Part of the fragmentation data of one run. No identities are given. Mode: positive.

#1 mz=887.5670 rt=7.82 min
627.535 100
341.303 61
629.557 45
628.540 42
283.020 21
630.553 19
145.095 12
203.181 10
285.284 9
161.131 9
885.539 9
885.453 9
287.229 9
204.180 8
184.070 7
883.410 7
289.252 7
605.537 7
361.268 7
142.138 6
557.149 6
339.295 6
119.082 6
212.091 6
589.558 5
625.512 5
631.599 5
353.222 5

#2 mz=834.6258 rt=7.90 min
184.070 100
361.272 18
577.528 15
185.071 12
747.480 12
776.574 11
208.001 10
653.549 10
693.608 8
133.084 8
481.267 8
158.101 7
333.241 7
476.380 7
204.091 7
651.538 6
832.578 6
289.292 6
120.965 6
139.106 6
748.516 6
346.295 6
718.338 6
184.138 5
148.107 5
578.408 5
647.497 5
575.498 5

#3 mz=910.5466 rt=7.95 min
283.018 100
184.071 31
629.551 25
910.541 24
627.535 18
628.536 12
630.543 11
261.139 10
653.571 10
341.301 10
104.104 9
651.550 9
871.516 9
611.299 9
109.102 9
186.077 9
279.180 9
203.175 8
335.211 8
907.429 8
649.520 8
165.085 8
652.531 7
201.155 7
478.327 7
601.502 7
632.593 7
579.661 7

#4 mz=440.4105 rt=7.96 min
340.318 100
283.260 89
440.409 27
284.272 17
103.090 13
300.291 13
335.173 11
172.950 11
341.310 10
123.108 10
122.100 10
84.073 10
418.833 10
95.083 10
237.104 8
429.112 8
367.195 8
228.980 8
322.219 8
98.983 7
121.061 7
342.333 7
397.159 7
165.982 7
285.266 7
261.886 7
166.213 6
194.006 6

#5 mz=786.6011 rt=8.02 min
184.070 100
605.549 25
603.531 10
185.073 7

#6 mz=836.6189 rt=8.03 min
184.070 100
651.532 27
653.546 18
577.509 17
361.270 15
834.523 12
654.541 9
836.615 8
653.605 7
776.607 7
578.537 7
207.995 7
655.584 6
95.080 6
133.082 5
385.272 5
464.341 5
655.556 5
474.361 5
422.281 5
363.191 5
177.109 5
777.464 5
834.659 5
184.127 4
388.701 4
169.098 4
351.243 4

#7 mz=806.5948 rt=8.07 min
184.071 100
605.554 19
337.274 9
625.514 8
185.073 6
802.652 6
361.270 6
747.436 6
288.109 5
619.526 5
741.477 5
348.305 5
606.563 5
749.505 5
423.194 5
667.589 5
746.506 4
251.083 4
227.089 4
389.309 4
418.329 4
279.011 4

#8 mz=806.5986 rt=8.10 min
184.070 100
605.548 11
146.979 11
509.279 9
337.268 9
803.659 8
185.071 8
804.555 7
163.147 7
184.100 7
446.341 7
606.555 6
233.229 6
625.506 6
468.287 6
232.107 5
325.146 5
802.654 5
361.254 5
369.285 5
747.516 5
619.562 5
626.530 5
751.520 5
205.200 5
591.574 5
207.995 4
249.252 4

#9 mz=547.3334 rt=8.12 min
375.171 100
319.107 58
376.173 35
431.234 29
432.242 20
263.045 13
509.276 13
487.297 9
320.110 9
531.260 7
461.265 5
325.150 4
162.998 4

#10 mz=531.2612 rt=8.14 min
531.262 100
175.144 4
193.093 2
510.281 2
183.108 2
453.048 2
119.083 2
375.176 2
175.025 2
409.323 2
415.180 2
138.060 1
265.254 1
527.208 1
123.111 1
251.130 1
511.296 1
475.207 1
339.206 1
341.300 1
376.173 1
417.275 1
454.204 1
115.068 1
325.120 1
320.093 1
375.378 1
111.042 1

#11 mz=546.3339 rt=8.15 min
375.171 100
376.176 35
319.108 33
431.236 30
432.240 16
320.113 12
393.183 11
487.301 9
531.260 5
263.052 4
123.078 4

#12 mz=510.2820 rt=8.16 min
510.281 100
453.215 31
454.227 9
398.165 4
251.058 4
358.252 3
312.958 3
418.243 3
264.052 3
118.077 3
377.177 3
364.751 3
163.011 3
166.094 3
243.148 3
99.040 3
462.347 2
464.355 2
339.217 2
471.217 2
131.069 2
322.251 2
453.324 2
246.042 2
336.168 2
463.284 2
144.095 2
267.125 2

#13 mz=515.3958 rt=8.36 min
350.255 100
350.758 64
351.269 15
123.038 14
359.258 13
405.244 12
231.139 12
473.290 11
388.247 11
313.277 10
387.235 10
139.067 10
232.139 9
352.286 9
83.083 8
253.227 8
359.763 8
186.014 7
350.860 7
133.105 7
322.147 7
121.095 7
367.266 7
209.119 7
314.214 7
177.990 7
207.054 7
233.112 7

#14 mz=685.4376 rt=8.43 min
685.434 100
184.071 15
133.079 8
353.269 8
354.269 8
380.258 6
495.264 5
553.328 5
151.071 5
245.095 5
179.061 4
157.115 4
123.040 4
350.215 4
428.212 4
552.363 4
403.207 4
503.831 4
148.119 3
337.271 3
337.098 3
405.293 3
609.405 3
83.043 3
349.205 3
179.144 3
608.385 3
639.397 3

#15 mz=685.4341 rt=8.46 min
685.440 100
184.068 29
552.326 15
548.285 13
607.401 13
175.138 12
497.272 11
553.335 10
554.344 8
682.975 8
609.407 8
294.143 8
547.438 8
156.008 7
592.825 7
311.140 7
394.264 7
254.109 7
295.957 7
574.888 7
98.979 6
311.968 6
596.755 6
461.297 6
665.454 6
485.664 6
463.087 6
391.226 6

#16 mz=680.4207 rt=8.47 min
680.422 100
184.072 17
551.325 15
607.395 14
663.452 11
495.262 7
677.412 6
495.405 6
608.387 6
552.336 5
664.459 5
496.276 4
439.202 4
324.193 4
323.185 4
242.140 4
325.192 3
173.114 3
267.119 2
380.264 2
678.410 2
213.172 2
678.458 2
474.245 2
609.404 2
119.099 2
381.258 2
229.155 2

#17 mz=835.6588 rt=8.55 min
184.071 100
651.529 13
835.667 13
207.994 12
776.593 11
361.272 10
832.578 8
577.523 8
146.976 7
649.507 7
747.483 6
693.603 5
653.590 5
185.080 5
650.513 4
652.601 4
653.535 4

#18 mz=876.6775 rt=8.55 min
184.070 100
185.080 12
876.669 10
874.660 9
819.622 8
603.526 8
815.598 7
146.976 7
817.600 5
603.572 5
693.614 5
612.622 5
602.555 4
604.539 4
505.232 4

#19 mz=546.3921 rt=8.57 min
119.082 100
374.379 93
392.389 52
135.076 28
263.128 25
133.058 23
393.398 18
375.385 14
472.360 13
546.399 12
376.380 8
393.237 8
104.057 8
262.251 8
154.151 8
179.102 7
134.062 7
528.389 7
145.100 7
109.095 7
117.061 6
155.084 6
236.243 6
147.117 6
155.000 6
198.052 6
353.172 5
184.074 5

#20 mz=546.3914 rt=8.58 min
374.379 100
392.385 49
375.377 38
119.081 17
155.008 16
393.389 14
472.349 14
546.384 14
528.379 11
95.079 7
149.129 6
107.079 6
264.260 5
345.343 5
97.097 4
263.157 4
262.262 4
331.332 4
133.059 4

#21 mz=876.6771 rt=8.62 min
184.070 100
876.672 15
874.657 12
146.978 11
603.545 9
817.610 7
806.590 5
617.537 5
816.594 5
104.103 4
438.401 4
178.096 4
233.178 4
601.515 4

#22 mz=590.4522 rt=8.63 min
104.103 100
184.070 93
590.448 58
124.995 35
588.436 28
105.108 17
240.099 12
234.147 9
280.163 8
530.336 8
95.080 7
587.544 6
185.075 6
219.138 5
474.348 5
163.008 5
271.061 5
306.217 5
86.090 5
224.096 5
116.991 4
173.007 4
228.148 4
418.220 4
529.370 4
419.235 4
87.094 4
266.995 4

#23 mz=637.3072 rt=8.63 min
581.241 100
582.247 26
525.176 25
637.311 13
583.252 13
393.081 11
337.020 10
175.132 10
184.068 9
261.000 9
251.097 9
447.289 9
163.006 8
580.165 8
494.490 8
234.177 7
269.155 7
147.121 7
394.092 7
483.353 7
617.414 6
179.112 6
203.178 6
239.038 6
295.115 6
471.117 6
325.112 6
578.334 6

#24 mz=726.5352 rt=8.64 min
339.290 100
337.274 33
361.275 30
184.070 28
340.295 16
362.274 11
279.264 10
587.536 9
186.076 9
542.491 8
681.491 8
392.294 8
292.298 8
133.096 8
390.267 8
364.281 7
185.073 7
266.283 7
724.525 7
119.078 5
363.286 5
153.054 5
328.244 5
391.288 5
146.976 4
203.180 4
105.067 4
685.430 4

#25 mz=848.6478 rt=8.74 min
184.071 100
848.649 16
791.594 11
789.582 9
185.070 8

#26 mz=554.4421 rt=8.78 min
340.320 100
283.261 42
123.116 18
554.442 17
341.326 15
366.325 10
300.286 8
102.083 8
300.067 8
355.060 6
367.339 6
101.017 5
299.068 5
115.039 5
124.113 4
551.646 4
285.011 4
369.331 4
166.097 4
217.044 4
343.127 4

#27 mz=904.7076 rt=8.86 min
184.071 100
627.535 46
629.546 26
283.014 22
628.536 17
625.521 14
565.420 11
630.549 10
163.109 9
902.682 7
631.558 7
237.115 7
807.065 7
341.303 7
649.493 7
837.672 6
699.663 6
766.541 6
161.100 6
901.411 6
835.664 6
385.299 6
273.188 6
440.264 6
177.106 6
297.000 6
341.218 6
807.614 6

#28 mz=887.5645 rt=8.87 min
627.535 100
184.073 57
629.558 25
628.529 22
341.304 20
630.557 20
885.554 19
343.261 15
203.177 13
493.252 13
868.706 12
605.550 12
283.022 12
625.523 11
703.535 10
367.238 10
140.089 10
168.996 9
421.267 9
259.242 9
361.266 8
632.566 8
206.198 8
176.130 7
368.236 7
395.320 7
109.093 7
466.389 7

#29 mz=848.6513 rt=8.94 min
184.071 100
185.073 9
807.998 8
846.643 7
789.582 7
791.600 6
787.553 5
790.570 5
146.977 5

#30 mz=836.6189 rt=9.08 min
184.070 100
776.593 17
836.611 16
653.553 13
652.543 9
361.271 9
146.980 8
834.585 8
655.572 8
651.525 7
777.601 7
833.582 5
185.072 5
778.605 4
186.081 4
693.620 4
778.547 4
652.601 4

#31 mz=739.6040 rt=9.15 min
184.070 100
381.296 42
681.479 14
601.519 12
382.301 11
683.498 10
185.073 6
682.487 5
602.516 5
146.979 5

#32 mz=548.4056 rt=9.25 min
376.393 100
394.406 38
377.396 25
236.236 7
475.387 7
474.368 6
207.992 6
248.245 6
124.988 5
305.092 5
236.991 5
395.409 5
241.990 5
282.278 5
530.404 5
99.073 4
124.071 4
323.269 4

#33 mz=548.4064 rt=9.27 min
376.393 100
377.395 55
548.406 37
394.400 34
530.392 14
396.404 10
395.399 9
155.008 8
83.082 6
474.370 5
231.179 5
184.066 4

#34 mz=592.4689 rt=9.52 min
104.103 100
592.465 72
184.071 72
124.995 18
133.081 11
105.105 9
131.065 7
245.045 6
260.124 5
285.125 5
86.093 5
400.222 5
588.906 5
125.124 5
377.213 5
531.362 5
181.026 4
211.237 4
149.093 4

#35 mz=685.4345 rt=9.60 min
685.434 100
317.207 14
665.450 11
184.077 10
480.341 9
141.124 8
333.359 8
123.108 7
384.182 7
481.391 7
318.207 6
282.274 6
349.186 6
138.015 6
608.429 6
341.303 6
313.152 6
683.615 6
610.395 5

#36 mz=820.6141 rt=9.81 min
184.071 100
820.613 14
818.598 13
759.531 7
761.542 7
760.535 5
184.103 5
146.976 5
762.550 4

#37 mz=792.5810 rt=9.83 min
184.070 100
605.550 26
606.555 11
792.582 10
733.513 8
735.528 5
185.074 5

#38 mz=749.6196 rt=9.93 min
184.071 100
361.274 21
605.554 16
606.552 10
185.073 9
746.606 7
387.290 6

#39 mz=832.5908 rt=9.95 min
184.070 100
773.501 25
146.978 15
832.597 12
205.199 12
828.691 11
651.547 10
81.070 9
117.061 8
362.271 7
474.370 7
789.567 7
829.732 7
766.567 7
157.095 7
186.074 7
204.178 7
507.284 7
313.204 6
133.084 6
627.519 6
389.398 6
650.516 6
761.583 6
830.699 6
153.088 6
185.076 6
777.612 6

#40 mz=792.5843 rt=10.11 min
184.070 100
605.551 15
735.536 12
733.515 10
606.556 9
146.979 7
185.075 6
736.528 6
792.591 5
734.508 5
607.547 5

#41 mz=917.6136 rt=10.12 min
471.236 100
527.303 93
415.174 70
581.242 39
637.301 34
638.299 33
528.304 29
731.417 27
472.237 23
675.359 21
693.376 19
619.288 17
416.175 17
732.412 17
639.410 16
582.251 15
843.546 14
750.430 14
563.223 13
694.386 13
259.157 10
639.333 10
564.236 10
379.252 9
527.461 9
749.418 8
260.167 8
733.414 8

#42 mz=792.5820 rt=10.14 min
184.071 100
605.547 26
606.555 16
792.585 15
735.533 13
185.077 8
733.521 7
184.103 6
589.553 6
609.520 5
146.978 5
607.561 5
734.513 5
789.615 5

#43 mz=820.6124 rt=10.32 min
184.072 100
818.602 31
146.981 20
762.550 20
185.072 15
759.525 12
505.340 11
820.618 10
760.537 9
333.324 8
763.569 8
675.523 7
615.589 7
314.272 7
756.529 7
617.599 6
761.557 6
765.563 6
756.564 6
125.126 6
639.448 5
647.597 5
735.541 5
817.615 5
637.542 5
636.550 5
695.447 5
816.568 5

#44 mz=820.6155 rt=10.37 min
184.072 100
759.526 12
761.549 8
763.544 8
124.993 6
637.552 5
523.232 5
761.629 5
109.099 5
723.473 5
762.553 5
460.241 4
173.152 4
635.528 4

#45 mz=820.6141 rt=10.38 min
184.072 100
820.611 11
763.580 10
146.979 10
759.540 9
761.560 8
760.536 7
756.555 6
403.287 6
537.390 6
625.515 6
364.273 6
378.301 5
635.537 5
816.649 5
186.072 5
104.101 4
185.071 4
458.401 4
184.113 4
95.078 4
698.463 4

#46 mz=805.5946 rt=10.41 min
184.069 100
625.522 33
749.506 31
146.978 26
361.269 19
750.497 16
330.276 11
185.073 9
134.104 8
164.987 8
143.079 8
803.612 7
389.298 6
385.280 6
661.549 6
504.358 6
599.485 6
626.547 6
605.555 5
759.544 5
157.114 5
464.397 5
363.308 5
287.228 5
667.632 5
761.586 5

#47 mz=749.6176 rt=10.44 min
184.070 100
605.548 23
361.271 22
606.559 16
185.073 8
746.606 6
186.074 5
203.176 4
392.293 4

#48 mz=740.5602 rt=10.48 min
184.071 100
740.565 36
185.074 19
186.077 11
684.490 6
681.485 6
736.571 6
602.527 6
554.522 4
146.979 4

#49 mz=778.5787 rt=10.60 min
184.071 100
146.981 43
599.510 39
597.484 25
723.508 19
387.288 19
577.521 11
362.285 10
639.562 10
185.075 10
123.109 9
388.294 9
186.076 9
776.548 9
107.080 9
392.296 8
137.126 8
670.448 7
444.333 7
359.035 7
161.128 7
635.528 7
143.080 6
163.999 6
337.292 6
721.494 6
768.600 6
253.250 6

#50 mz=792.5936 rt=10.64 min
184.072 100
605.553 13
735.522 11
733.516 6
651.530 6
185.074 6
788.630 5
789.617 4

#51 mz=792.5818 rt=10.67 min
184.071 100
735.525 12
185.072 10
605.553 8
736.521 8
792.580 7
734.524 6
186.074 6
733.512 5
606.554 5
651.538 4

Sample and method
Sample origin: Homo sapiens
Instrument: maXis
Study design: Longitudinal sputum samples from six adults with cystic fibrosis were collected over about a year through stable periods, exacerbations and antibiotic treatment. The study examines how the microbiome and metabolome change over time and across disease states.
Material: sputum
Method: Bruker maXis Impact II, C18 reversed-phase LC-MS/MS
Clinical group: cystic fibrosis
Extract: ethyl acetate and methanol
Title: Longitudinal CF Sputum Samples
Tags: Cystic Fibrosis
Repository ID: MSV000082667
